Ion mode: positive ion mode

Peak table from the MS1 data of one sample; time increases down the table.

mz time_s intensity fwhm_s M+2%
113.966 86 3.5e1 3 -
143.958 86 1.3e1 12 -
212.953 87 1.9e1 3 -
125.023 88 4.6e1 3 -
148.057 88 1.9e1 5 -
143.034 88 5.2e1 4 -
141.018 88 4.6e1 4 -
222.062 88 4.2e1 3 -
263.955 89 3.3e1 4 -
293.573 89 1.0e1 3 -
419.953 89 1.0e1 3 -
157.016 89 5.3e1 3 -
130.050 89 3.2e1 7 -
335.948 89 2.9e1 4 -
406.136 89 2.9e1 5 -
391.981 89 2.5e1 4 -
381.086 89 2.3e1 4 -
385.096 89 1.0e1 3 -
185.951 89 9.3e0 3 -
408.004 89 7.9e0 5 -
297.082 90 7.1e0 5 -
201.954 90 3.4e1 6 -
155.977 90 7.1e0 3 -
256.125 93 2.4e1 4 -
229.974 94 1.4e1 6 -
153.045 94 9.7e0 3 -
113.964 95 4.7e1 22 -
130.967 95 3.0e1 6 -
102.094 95 1.4e1 5 -
228.971 96 3.8e1 3 -
322.584 97 4.4e1 8 -
211.968 97 2.5e1 4 -
124.045 97 1.2e1 3 -
645.166 97 8.1e0 7 -
643.174 98 4.2e1 10 -
128.953 98 3.0e1 9 -
166.059 98 2.0e1 4 -
360.985 99 1.0e1 4 -
135.946 99 1.0e1 4 -
515.122 99 9.1e0 4 -
147.044 99 9.8e0 4 -
121.067 100 1.3e1 3 -
148.055 100 8.1e0 5 -
129.017 100 9.1e0 6 -
643.163 101 3.4e1 6 -
145.957 101 1.1e1 6 -
124.047 101 2.1e1 4 -
118.945 101 9.1e0 5 -
323.083 102 2.3e1 3 -
130.051 103 4.1e1 9 -
117.934 103 1.6e1 3 -
148.058 103 1.4e1 3 -
140.994 103 8.1e0 4 -
155.000 104 2.2e1 9 -
139.964 106 1.4e1 5 -
163.935 106 7.1e0 6 -
172.060 106 1.1e1 4 -
143.960 107 2.4e1 12 -
322.584 107 1.7e1 4 -
117.938 107 2.1e1 5 -
128.952 108 3.3e1 5 -
185.985 108 9.1e0 5 -
145.925 108 1.1e1 6 -
115.039 108 8.1e0 5 -
201.957 109 9.1e0 4 -
112.959 109 1.0e1 5 -
245.074 110 2.1e1 3 -
139.959 110 8.1e0 4 -
155.004 111 1.7e1 11 -
229.154 111 3.9e1 6 -
205.033 111 2.4e1 3 -
385.122 111 1.7e1 4 -
114.971 111 1.1e1 3 -
182.959 111 8.4e0 5 -
170.061 111 7.1e0 3 -
130.051 112 5.3e1 5 -
538.128 112 5.2e1 3 -
298.566 112 3.2e1 4 -
241.155 112 3.0e1 7 -
540.124 112 7.1e0 4 -
147.042 112 4.6e1 3 -
615.152 112 4.1e1 2 -
189.954 112 2.9e1 3 -
119.047 112 2.6e1 5 -
269.164 113 5.0e1 3 -
217.952 113 3.2e1 2 -
213.983 113 3.5e1 3 -
130.967 114 3.1e1 3 -
142.050 115 1.7e1 3 -
170.047 115 3.7e1 4 -
135.949 115 7.5e0 4 -
102.090 116 2.4e1 11 -
128.954 116 2.9e1 4 -
154.999 116 2.1e1 6 -
143.957 116 1.3e1 6 -
357.219 116 7.1e0 3 -
260.157 118 2.6e1 2 -
121.060 118 1.3e1 4 -
186.951 119 1.7e1 3 -
139.962 119 9.1e0 9 -
